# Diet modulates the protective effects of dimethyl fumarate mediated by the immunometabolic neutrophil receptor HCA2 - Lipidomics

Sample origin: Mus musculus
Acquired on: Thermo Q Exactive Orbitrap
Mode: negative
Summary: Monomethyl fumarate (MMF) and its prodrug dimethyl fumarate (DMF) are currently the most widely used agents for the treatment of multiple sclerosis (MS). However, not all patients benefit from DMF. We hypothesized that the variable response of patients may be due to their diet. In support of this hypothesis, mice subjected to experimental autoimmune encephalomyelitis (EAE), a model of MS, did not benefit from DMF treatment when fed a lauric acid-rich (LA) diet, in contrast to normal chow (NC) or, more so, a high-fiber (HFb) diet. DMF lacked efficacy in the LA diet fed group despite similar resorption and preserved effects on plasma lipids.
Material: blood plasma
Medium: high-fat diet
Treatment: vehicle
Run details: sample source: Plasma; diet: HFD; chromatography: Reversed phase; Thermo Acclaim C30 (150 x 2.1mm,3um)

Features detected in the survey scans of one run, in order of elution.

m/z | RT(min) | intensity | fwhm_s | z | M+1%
926.9186 | 13.88 | 9.9e4 | 14 | 2 | 104
906.6757 | 13.88 | 9.8e4 | 11 | - | -
1550.8967 | 13.88 | 8.9e4 | 14 | 1 | 79
1469.0895 | 13.88 | 8.6e4 | 14 | 1 | 86
1570.8773 | 13.88 | 8.0e4 | 11 | 2 | 167
993.6556 | 13.88 | 7.7e4 | 30 | - | -
673.5767 | 13.88 | 7.3e4 | 9 | - | -
892.9248 | 13.88 | 7.2e4 | 14 | 2 | 129
960.9130 | 13.88 | 7.2e4 | 16 | 2 | 84
1076.7121 | 13.88 | 7.0e4 | 15 | 1 | 67
893.6231 | 13.88 | 6.7e4 | 10 | - | -
1618.8880 | 13.88 | 6.7e4 | 14 | 1 | 99
1808.8350 | 13.88 | 6.4e4 | 16 | 1 | 100
1061.6415 | 13.88 | 6.1e4 | 21 | 1 | 46
736.5685 | 13.88 | 6.0e4 | 12 | - | -
1024.6606 | 13.88 | 6.0e4 | 9 | - | -
994.9064 | 13.88 | 5.6e4 | 16 | 2 | 99
1673.3601 | 13.88 | 5.2e4 | 11 | 1 | 68
2268.5489 | 13.88 | 4.9e4 | 10 | - | -
367.2256 | 13.88 | 4.8e4 | 12 | - | -
1686.8846 | 13.88 | 4.6e4 | 12 | 1 | 90
970.6196 | 13.88 | 4.4e4 | 9 | - | -
367.4761 | 13.88 | 4.1e4 | 12 | - | -
1662.8293 | 13.88 | 3.6e4 | 15 | 1 | 88
1594.8381 | 13.88 | 3.6e4 | 16 | 1 | 110
646.5580 | 13.93 | 7.6e4 | 12 | - | -
698.5175 | 13.93 | 4.5e4 | 9 | - | -
1028.9032 | 13.93 | 3.6e4 | 12 | 2 | 125
1452.9001 | 13.97 | 1.4e5 | 14 | 1 | 74
714.6081 | 13.97 | 7.8e4 | 12 | 1 | 60
1219.8105 | 13.97 | 7.5e4 | 12 | 1 | 66
624.5606 | 13.97 | 6.4e4 | 14 | 1 | 49
578.5546 | 13.97 | 5.0e4 | 12 | - | -
849.6748 | 13.99 | 5.0e5 | 17 | 1 | 51
828.5973 | 13.99 | 3.4e5 | 13 | 1 | 51
820.6124 | 13.99 | 3.1e5 | 20 | 1 | 52
788.5851 | 13.99 | 2.4e5 | 16 | 1 | 53
918.6646 | 13.99 | 1.2e5 | 20 | 1 | 45
917.6618 | 13.99 | 1.0e5 | 14 | - | -
789.6512 | 13.99 | 6.5e4 | 14 | 1 | 56
964.5740 | 13.99 | 3.6e4 | 11 | - | -
790.5455 | 13.99 | 3.5e4 | 9 | - | -
846.5675 | 14.04 | 5.3e5 | 16 | 1 | 54
1500.9206 | 14.04 | 4.2e5 | 13 | 1 | 83
914.5557 | 14.04 | 2.9e5 | 13 | 1 | 49
982.5438 | 14.04 | 2.4e5 | 13 | 1 | 48
1050.5318 | 14.04 | 1.7e5 | 13 | - | -
873.6763 | 14.04 | 1.5e5 | 14 | 1 | 55
1118.5187 | 14.04 | 1.1e5 | 13 | 1 | 58
1186.5059 | 14.04 | 7.9e4 | 13 | 1 | 56
896.5845 | 14.04 | 7.4e4 | 13 | 1 | 67
740.5643 | 14.04 | 7.2e4 | 11 | 1 | 44
1254.4900 | 14.04 | 6.1e4 | 13 | 1 | 50
1568.9089 | 14.04 | 5.9e4 | 11 | 1 | 66
985.6498 | 14.04 | 5.7e4 | 13 | 1 | 80
1053.6387 | 14.04 | 4.2e4 | 12 | 1 | 75
760.5906 | 14.04 | 3.8e4 | 17 | - | -
1121.6261 | 14.04 | 3.6e4 | 12 | 1 | 66
1322.4765 | 14.04 | 3.6e4 | 9 | - | -
868.6483 | 14.08 | 6.6e5 | 22 | 1 | 51
766.5796 | 14.08 | 2.8e5 | 14 | 1 | 49
864.6168 | 14.08 | 1.5e5 | 17 | 1 | 56
1265.8159 | 14.08 | 1.1e5 | 14 | 1 | 68
1004.6244 | 14.08 | 7.5e4 | 18 | 1 | 42
752.5638 | 14.08 | 6.5e4 | 15 | 1 | 45
808.6264 | 14.08 | 4.9e4 | 31 | 1 | 53
1208.5869 | 14.08 | 3.8e4 | 19 | - | -
902.5567 | 14.08 | 3.5e4 | 8 | - | -
862.6683 | 14.11 | 5.5e5 | 14 | 1 | 52
757.6261 | 14.11 | 2.9e5 | 21 | 1 | 50
953.6247 | 14.11 | 2.3e5 | 19 | 1 | 53
930.6563 | 14.11 | 1.7e5 | 14 | 1 | 51
852.6369 | 14.11 | 1.4e5 | 13 | 1 | 57
1089.6011 | 14.11 | 1.3e5 | 21 | 1 | 51
936.6356 | 14.11 | 1.0e5 | 25 | 1 | 54
1225.5766 | 14.11 | 6.3e4 | 21 | 1 | 76
998.6455 | 14.11 | 5.5e4 | 11 | 1 | 49
834.5679 | 14.11 | 5.5e4 | 11 | 1 | 56
1293.5641 | 14.11 | 4.9e4 | 21 | 1 | 69
885.6389 | 14.15 | 4.2e5 | 21 | 1 | 47
1021.6129 | 14.15 | 1.6e5 | 21 | 1 | 51
662.6127 | 14.15 | 1.1e5 | 14 | 1 | 45
1157.5886 | 14.15 | 9.5e4 | 21 | 1 | 60
708.6187 | 14.15 | 9.0e4 | 12 | 1 | 44
1178.7842 | 14.15 | 5.6e4 | 12 | 1 | 68
525.4336 | 14.15 | 3.6e4 | 19 | - | -
698.5897 | 14.15 | 3.5e4 | 9 | - | -
812.5856 | 14.17 | 2.7e5 | 16 | 1 | 55
880.5724 | 14.17 | 5.2e4 | 14 | 1 | 55
1361.5543 | 14.17 | 4.3e4 | 23 | 1 | 69
870.5679 | 14.22 | 5.6e5 | 14 | 1 | 55
938.5560 | 14.22 | 3.0e5 | 14 | 1 | 58
1006.5432 | 14.22 | 2.3e5 | 14 | 1 | 56
1142.5172 | 14.22 | 1.2e5 | 14 | 1 | 58
786.6060 | 14.22 | 7.9e4 | 21 | 1 | 38
1118.5774 | 14.22 | 6.0e4 | 21 | 1 | 42
976.6333 | 14.22 | 5.3e4 | 18 | 1 | 67
1346.4781 | 14.22 | 4.8e4 | 12 | 1 | 65
860.5395 | 14.22 | 3.7e4 | 9 | - | -
665.5064 | 14.22 | 3.6e4 | 75 | - | -
906.5887 | 14.25 | 3.1e5 | 13 | 1 | 55
908.6446 | 14.25 | 2.7e5 | 21 | 1 | 60
1074.5302 | 14.25 | 1.6e5 | 14 | 1 | 64
1193.7949 | 14.25 | 1.4e5 | 12 | 1 | 66
914.6156 | 14.25 | 1.4e5 | 21 | 1 | 50
869.6817 | 14.25 | 1.1e5 | 17 | 1 | 67
1210.5048 | 14.25 | 8.2e4 | 14 | 1 | 66
1050.5906 | 14.25 | 6.9e4 | 21 | 1 | 52
1278.4904 | 14.25 | 6.8e4 | 12 | 1 | 62
1147.7874 | 14.25 | 6.5e4 | 12 | 1 | 77
676.5921 | 14.25 | 4.5e4 | 12 | - | -
1414.4682 | 14.25 | 4.0e4 | 12 | - | -
1020.6197 | 14.25 | 3.4e4 | 18 | - | -
892.6481 | 14.27 | 6.3e5 | 20 | 1 | 59
794.6555 | 14.27 | 3.1e5 | 13 | 1 | 49
875.6914 | 14.27 | 1.7e5 | 18 | - | -
978.6468 | 14.27 | 1.7e5 | 20 | - | -
974.5763 | 14.27 | 1.6e5 | 13 | 1 | 55
1042.5640 | 14.27 | 1.4e5 | 13 | 1 | 56
1046.6347 | 14.27 | 1.2e5 | 18 | - | -
734.5003 | 14.27 | 1.1e5 | 173 | 1 | 45
960.6362 | 14.27 | 1.0e5 | 20 | 1 | 62
830.6344 | 14.27 | 1.0e5 | 7 | - | -
982.6026 | 14.27 | 8.9e4 | 21 | 1 | 51
1110.5518 | 14.27 | 8.6e4 | 13 | 1 | 58
1114.6222 | 14.27 | 8.3e4 | 15 | - | -
1028.6249 | 14.27 | 7.6e4 | 17 | 1 | 61
1178.5410 | 14.27 | 6.1e4 | 13 | 1 | 55
966.7012 | 14.27 | 5.9e4 | 13 | 1 | 62
748.5334 | 14.27 | 5.3e4 | 10 | 1 | 68
1246.5263 | 14.27 | 5.2e4 | 13 | 1 | 51
1096.6126 | 14.27 | 5.0e4 | 12 | 1 | 73
922.6570 | 14.27 | 4.6e4 | 20 | - | -
1186.5661 | 14.27 | 4.6e4 | 18 | 1 | 60
1164.6034 | 14.27 | 3.7e4 | 12 | 1 | 83
1494.9089 | 14.27 | 3.7e4 | 18 | 1 | 72
1314.5149 | 14.27 | 3.6e4 | 10 | 1 | 78
884.6884 | 14.27 | 3.5e4 | 8 | - | -
840.6611 | 14.31 | 5.9e5 | 13 | 1 | 54
1182.6093 | 14.31 | 6.1e4 | 18 | - | -
1250.5959 | 14.31 | 4.1e4 | 15 | - | -
826.6817 | 14.35 | 6.1e5 | 14 | 1 | 52
940.6752 | 14.35 | 1.9e5 | 14 | 1 | 53
1225.8202 | 14.35 | 1.4e5 | 14 | 1 | 75
1179.8163 | 14.35 | 9.5e4 | 9 | 1 | 54
889.6780 | 14.35 | 9.1e4 | 11 | - | -
864.6607 | 14.35 | 7.7e4 | 23 | 1 | 44
854.6761 | 14.35 | 7.2e4 | 15 | - | -
1008.6634 | 14.35 | 5.1e4 | 11 | - | -
848.6657 | 14.35 | 3.9e4 | 11 | - | -
1206.5714 | 14.35 | 3.8e4 | 22 | - | -
841.6163 | 14.38 | 7.1e4 | 18 | - | -
944.6791 | 14.38 | 5.6e4 | 15 | 1 | 51
1199.7958 | 14.38 | 4.1e4 | 10 | - | -
666.8427 | 14.38 | 3.7e4 | 22 | - | -
848.5823 | 14.43 | 7.1e5 | 14 | 1 | 55
588.8998 | 14.43 | 3.9e5 | 20 | 1 | 9
655.3379 | 14.43 | 3.6e5 | 11 | - | -
916.5705 | 14.43 | 3.5e5 | 14 | 1 | 54
984.5584 | 14.43 | 2.9e5 | 14 | 1 | 72
520.9120 | 14.43 | 2.8e5 | 38 | - | -
657.3349 | 14.43 | 2.3e5 | 11 | - | -
656.8879 | 14.43 | 2.2e5 | 28 | - | -
689.4112 | 14.43 | 2.2e5 | 11 | - | -
1052.5456 | 14.43 | 2.1e5 | 14 | 1 | 62
1120.5328 | 14.43 | 2.1e5 | 11 | 1 | 49
702.5470 | 14.43 | 1.9e5 | 14 | 1 | 43
724.8756 | 14.43 | 1.8e5 | 26 | - | -
720.3935 | 14.43 | 1.7e5 | 14 | - | -
734.4456 | 14.43 | 1.7e5 | 14 | - | -
679.3816 | 14.43 | 1.6e5 | 11 | - | -
742.5787 | 14.43 | 1.5e5 | 14 | 1 | 52
934.6198 | 14.43 | 1.5e5 | 17 | 1 | 52
602.9156 | 14.43 | 1.4e5 | 28 | - | -
1188.5201 | 14.43 | 1.2e5 | 11 | 1 | 51
1256.5073 | 14.43 | 9.8e4 | 11 | 1 | 52
534.9277 | 14.43 | 9.4e4 | 45 | - | -
710.3635 | 14.43 | 9.2e4 | 14 | - | -
670.9039 | 14.43 | 9.2e4 | 36 | - | -
316.9482 | 14.43 | 8.9e4 | 25 | - | -
1324.4940 | 14.43 | 8.8e4 | 11 | - | -
792.8634 | 14.43 | 7.9e4 | 28 | - | -
394.8915 | 14.43 | 7.6e4 | 22 | - | -
738.8913 | 14.43 | 6.8e4 | 26 | - | -
578.8714 | 14.43 | 6.4e4 | 45 | - | -
646.8596 | 14.43 | 5.9e4 | 43 | - | -
928.5895 | 14.43 | 5.3e4 | 17 | - | -
810.6499 | 14.43 | 5.3e4 | 10 | - | -
806.8784 | 14.43 | 4.9e4 | 26 | - | -
860.8511 | 14.43 | 4.8e4 | 20 | - | -
384.9364 | 14.43 | 4.8e4 | 43 | - | -
473.2839 | 14.43 | 4.6e4 | 18 | - | -
714.8471 | 14.43 | 4.4e4 | 38 | - | -
510.8832 | 14.43 | 3.9e4 | 45 | - | -
1202.5366 | 14.43 | 3.8e4 | 18 | - | -
632.9266 | 14.43 | 3.8e4 | 41 | - | -
782.8342 | 14.43 | 3.7e4 | 30 | - | -
408.9076 | 14.43 | 3.7e4 | 19 | - | -
874.8663 | 14.43 | 3.7e4 | 30 | - | -
928.8389 | 14.43 | 3.6e4 | 19 | - | -
1270.5219 | 14.43 | 3.6e4 | 11 | - | -
1523.5439 | 14.43 | 3.5e4 | 22 | - | -
564.9383 | 14.43 | 3.5e4 | 36 | - | -
792.6157 | 14.48 | 5.6e5 | 23 | 1 | 50
754.5772 | 14.48 | 1.5e5 | 15 | 1 | 54
680.6220 | 14.48 | 1.1e5 | 15 | - | -
452.9242 | 14.48 | 1.1e5 | 30 | - | -
378.1543 | 14.48 | 8.6e4 | 19 | 1 | 30
896.6389 | 14.48 | 8.1e4 | 12 | - | -
860.6026 | 14.48 | 5.3e4 | 20 | - | -
598.8556 | 14.48 | 4.4e4 | 28 | - | -
1066.5623 | 14.48 | 3.9e4 | 12 | - | -
733.5965 | 14.48 | 3.9e4 | 20 | - | -
1309.5433 | 14.48 | 3.7e4 | 12 | - | -
892.4580 | 14.48 | 3.6e4 | 75 | - | -
466.9399 | 14.48 | 3.6e4 | 43 | - | -
814.6443 | 14.53 | 7.9e5 | 15 | 1 | 56
766.5422 | 14.53 | 7.8e5 | 12 | 1 | 47
984.7103 | 14.53 | 6.6e5 | 12 | 1 | 74
783.6405 | 14.53 | 5.6e5 | 18 | 1 | 47
768.6386 | 14.53 | 5.0e5 | 18 | 1 | 48
979.6392 | 14.53 | 4.3e5 | 20 | 1 | 56
914.6586 | 14.53 | 3.5e5 | 12 | - | -
836.6424 | 14.53 | 3.4e5 | 12 | 1 | 49
1047.6265 | 14.53 | 3.2e5 | 20 | 1 | 52
1115.6137 | 14.53 | 2.8e5 | 18 | 1 | 52
1052.6979 | 14.53 | 2.0e5 | 15 | - | -
1183.6019 | 14.53 | 1.8e5 | 18 | 1 | 68
1470.9072 | 14.53 | 1.6e5 | 15 | 1 | 84
1251.5873 | 14.53 | 1.4e5 | 18 | 1 | 58
1319.5750 | 14.53 | 1.2e5 | 18 | 1 | 73
1508.9238 | 14.53 | 9.6e4 | 12 | 1 | 72
1188.6708 | 14.53 | 9.1e4 | 9 | - | -
1387.5646 | 14.53 | 9.0e4 | 18 | 1 | 59
1000.5166 | 14.53 | 8.0e4 | 12 | - | -
890.6854 | 14.53 | 7.2e4 | 20 | - | -
1006.6931 | 14.53 | 6.9e4 | 12 | - | -
930.5870 | 14.53 | 6.8e4 | 18 | - | -
1455.5489 | 14.53 | 6.5e4 | 18 | 1 | 43
1173.5738 | 14.53 | 4.5e4 | 15 | - | -
889.7169 | 14.53 | 4.4e4 | 15 | - | -
996.5785 | 14.53 | 4.0e4 | 15 | - | -
998.5749 | 14.53 | 3.7e4 | 15 | - | -
862.5996 | 14.58 | 3.2e5 | 15 | 1 | 55
498.7851 | 14.58 | 3.1e5 | 21 | - | -
512.8007 | 14.58 | 2.8e5 | 21 | - | -
784.4456 | 14.58 | 1.9e5 | 15 | - | -
796.5508 | 14.58 | 1.8e5 | 15 | 1 | 59
352.8543 | 14.58 | 1.6e5 | 12 | - | -
932.5265 | 14.58 | 1.0e5 | 12 | - | -
864.5374 | 14.58 | 9.9e4 | 12 | - | -
311.1694 | 14.58 | 8.8e4 | 76 | - | -
656.5132 | 14.58 | 8.6e4 | 12 | - | -
954.6069 | 14.58 | 5.2e4 | 15 | - | -
898.6579 | 14.58 | 4.6e4 | 12 | - | -
1136.4937 | 14.58 | 4.3e4 | 12 | - | -
822.6044 | 14.58 | 3.9e4 | 12 | - | -
309.1744 | 14.58 | 3.6e4 | 17 | - | -
814.5998 | 14.63 | 6.7e5 | 18 | 1 | 49
940.5697 | 14.63 | 4.5e5 | 15 | 1 | 59
1008.5579 | 14.63 | 3.5e5 | 15 | 1 | 52
1016.7293 | 14.63 | 3.0e5 | 12 | 1 | 61
1076.5448 | 14.63 | 2.7e5 | 12 | 1 | 51
1144.5322 | 14.63 | 1.6e5 | 12 | - | -
970.7232 | 14.63 | 1.4e5 | 12 | 1 | 53
962.6496 | 14.63 | 1.4e5 | 18 | 1 | 52
1212.5200 | 14.63 | 1.2e5 | 12 | - | -
882.5864 | 14.63 | 9.9e4 | 12 | - | -
1348.4923 | 14.63 | 9.3e4 | 9 | - | -
1280.5068 | 14.63 | 8.1e4 | 12 | - | -
1030.6380 | 14.63 | 7.2e4 | 12 | - | -
1022.5926 | 14.63 | 6.3e4 | 18 | - | -
887.6219 | 14.63 | 4.2e4 | 15 | - | -
824.4720 | 14.63 | 3.9e4 | 55 | - | -
894.6619 | 14.68 | 8.1e5 | 20 | 1 | 53
818.6296 | 14.68 | 7.2e5 | 26 | 1 | 49
1197.6122 | 14.72 | 7.6e5 | 25 | 1 | 61
914.5532 | 14.72 | 7.4e5 | 11 | 1 | 48
1265.5999 | 14.72 | 5.6e5 | 11 | 1 | 57
982.5389 | 14.72 | 4.7e5 | 11 | - | -
1333.5879 | 14.72 | 3.4e5 | 11 | 1 | 72
758.6085 | 14.72 | 1.3e5 | 18 | - | -
666.5124 | 14.78 | 5.3e5 | 161 | 1 | 42
824.6629 | 14.78 | 5.2e5 | 11 | 1 | 56
704.5614 | 14.78 | 3.4e5 | 15 | - | -
2010.2870 | 14.78 | 3.0e5 | 16 | 1 | 120
1075.6556 | 14.78 | 2.7e5 | 22 | 1 | 50
1681.3210 | 14.78 | 2.7e5 | 12 | 1 | 97
983.6192 | 14.78 | 2.4e5 | 22 | - | -
924.5058 | 14.78 | 2.3e5 | 11 | - | -
1051.6097 | 14.78 | 2.3e5 | 25 | - | -
842.6303 | 14.78 | 2.2e5 | 14 | - | -
969.6891 | 14.78 | 1.9e5 | 16 | - | -
2079.2749 | 14.78 | 1.8e5 | 16 | - | -
1143.6413 | 14.78 | 1.7e5 | 22 | - | -
1749.3066 | 14.78 | 1.6e5 | 16 | - | -
1820.3329 | 14.78 | 1.5e5 | 12 | - | -
917.6375 | 14.78 | 1.5e5 | 32 | - | -
1211.6305 | 14.78 | 1.5e5 | 19 | - | -
872.6388 | 14.78 | 1.4e5 | 14 | - | -
1078.6267 | 14.78 | 1.4e5 | 19 | - | -
1207.5689 | 14.78 | 9.9e4 | 19 | - | -
874.6662 | 14.81 | 7.2e5 | 16 | 1 | 43
939.6790 | 14.81 | 7.1e5 | 16 | 1 | 50
1003.6054 | 14.81 | 6.5e5 | 16 | 1 | 78
901.7025 | 14.81 | 6.0e5 | 16 | 1 | 66
2619.9884 | 14.81 | 6.0e5 | 12 | 1 | 88
2687.9757 | 14.81 | 5.8e5 | 12 | 1 | 62
1942.2973 | 14.81 | 5.6e5 | 16 | 1 | 109
2484.0220 | 14.81 | 5.5e5 | 12 | 1 | 87
1591.2499 | 14.81 | 5.5e5 | 12 | 1 | 134
2553.0040 | 14.81 | 5.3e5 | 12 | 1 | 65
2551.0027 | 14.81 | 4.9e5 | 12 | - | -
361.1633 | 14.81 | 4.0e5 | 34 | 1 | 24
1071.5914 | 14.81 | 3.4e5 | 16 | 1 | 57
936.6303 | 14.81 | 3.2e5 | 19 | 1 | 71
1524.9173 | 14.81 | 2.9e5 | 13 | - | -
942.6535 | 14.81 | 2.9e5 | 16 | 1 | 49
987.6331 | 14.81 | 2.9e5 | 16 | - | -
1002.6046 | 14.81 | 2.7e5 | 16 | - | -
1017.6205 | 14.81 | 2.1e5 | 16 | - | -
1025.5912 | 14.81 | 2.1e5 | 36 | - | -
2754.9507 | 14.81 | 1.8e5 | 12 | - | -
1885.2725 | 14.81 | 1.7e5 | 16 | - | -
798.5985 | 14.81 | 1.7e5 | 14 | - | -
1119.5953 | 14.81 | 1.6e5 | 25 | - | -
1953.2564 | 14.81 | 1.3e5 | 16 | - | -
1037.6777 | 14.81 | 1.2e5 | 16 | - | -
1888.3132 | 14.81 | 1.1e5 | 12 | - | -
1123.6100 | 14.81 | 1.0e5 | 16 | - | -
1070.5895 | 14.81 | 9.1e4 | 19 | - | -
1657.3320 | 14.81 | 8.6e4 | 19 | - | -
315.0418 | 14.81 | 7.4e4 | 47 | - | -
794.6512 | 14.87 | 7.1e5 | 13 | 1 | 50
1645.1175 | 14.87 | 6.8e5 | 13 | 2 | 123
1618.8773 | 14.87 | 5.9e5 | 16 | 1 | 88
293.1757 | 14.87 | 5.2e5 | 26 | 1 | 18
742.5400 | 14.87 | 5.2e5 | 13 | - | -
920.6761 | 14.87 | 5.1e5 | 19 | 1 | 69
960.7052 | 14.87 | 4.4e5 | 13 | - | -
915.6347 | 14.87 | 4.3e5 | 22 | - | -
1204.2830 | 14.87 | 4.3e5 | 13 | 2 | 150
2363.5560 | 14.87 | 3.6e5 | 13 | 1 | 150
1958.2288 | 14.87 | 3.6e5 | 13 | - | -
1238.2772 | 14.87 | 3.3e5 | 13 | 2 | 166
1272.2715 | 14.87 | 3.2e5 | 13 | 2 | 103
1713.6063 | 14.87 | 3.1e5 | 13 | - | -
1007.6645 | 14.87 | 3.0e5 | 19 | 1 | 55
906.6354 | 14.87 | 2.8e5 | 15 | - | -
650.6102 | 14.87 | 2.7e5 | 11 | - | -
798.5658 | 14.87 | 2.6e5 | 22 | - | -
1139.5804 | 14.87 | 2.4e5 | 19 | 1 | 64
1747.0978 | 14.87 | 2.3e5 | 13 | - | -
788.6190 | 14.87 | 1.6e5 | 23 | - | -
764.4527 | 14.87 | 1.6e5 | 13 | - | -
1275.5503 | 14.87 | 8.5e4 | 22 | - | -
1797.3039 | 14.87 | 8.5e4 | 19 | - | -
664.5898 | 14.92 | 6.9e5 | 10 | 1 | 55
618.5839 | 14.92 | 4.3e5 | 10 | - | -
1466.9092 | 14.92 | 4.1e5 | 10 | - | -
1010.6391 | 14.92 | 1.6e5 | 22 | - | -
864.6126 | 14.99 | 4.0e5 | 20 | 1 | 50
928.6281 | 14.99 | 2.2e5 | 24 | 1 | 63
992.7139 | 14.99 | 2.1e5 | 14 | - | -
1716.2905 | 14.99 | 1.8e5 | 19 | - | -
670.6008 | 14.99 | 1.8e5 | 14 | - | -
996.6148 | 14.99 | 1.2e5 | 24 | - | -
774.6028 | 15.04 | 7.7e5 | 16 | 1 | 59
592.5680 | 15.04 | 6.0e5 | 10 | 1 | 50
1712.3258 | 15.04 | 5.9e5 | 12 | 1 | 106
1780.3095 | 15.04 | 4.9e5 | 12 | 1 | 96
1279.8257 | 15.04 | 4.4e5 | 12 | 1 | 70
970.5987 | 15.04 | 3.9e5 | 16 | 1 | 53
1038.5862 | 15.04 | 3.0e5 | 14 | - | -
1848.2960 | 15.04 | 2.7e5 | 12 | - | -
957.6053 | 15.04 | 2.4e5 | 34 | 1 | 59
624.5947 | 15.04 | 2.0e5 | 14 | - | -
1916.2871 | 15.04 | 1.8e5 | 15 | 1 | 111
1052.6114 | 15.04 | 1.7e5 | 34 | 1 | 62
1757.2673 | 15.04 | 1.4e5 | 17 | 1 | 136
1984.2709 | 15.04 | 1.3e5 | 15 | 1 | 106
2541.9380 | 15.04 | 1.0e5 | 20 | - | -
1188.5864 | 15.04 | 9.6e4 | 22 | - | -
880.6078 | 15.04 | 6.3e4 | 22 | - | -
801.6227 | 15.04 | 5.6e4 | 17 | - | -
1686.3095 | 15.10 | 7.6e5 | 12 | 1 | 120
1754.2949 | 15.10 | 6.1e5 | 12 | 1 | 111
1822.2811 | 15.10 | 4.6e5 | 15 | 1 | 90
821.6326 | 15.10 | 4.5e5 | 15 | 1 | 45
913.6669 | 15.10 | 3.8e5 | 15 | 1 | 49
876.6844 | 15.10 | 3.7e5 | 15 | 1 | 44
822.5663 | 15.10 | 3.2e5 | 9 | - | -
1622.2830 | 15.10 | 3.1e5 | 12 | 1 | 45
863.6862 | 15.10 | 3.0e5 | 12 | 1 | 43
875.6903 | 15.10 | 2.9e5 | 12 | - | -
769.6234 | 15.10 | 2.9e5 | 12 | - | -
889.6214 | 15.10 | 2.9e5 | 17 | - | -
1890.2702 | 15.10 | 2.9e5 | 15 | 1 | 114
1635.2374 | 15.10 | 2.5e5 | 12 | 1 | 105
846.6845 | 15.10 | 2.5e5 | 12 | - | -
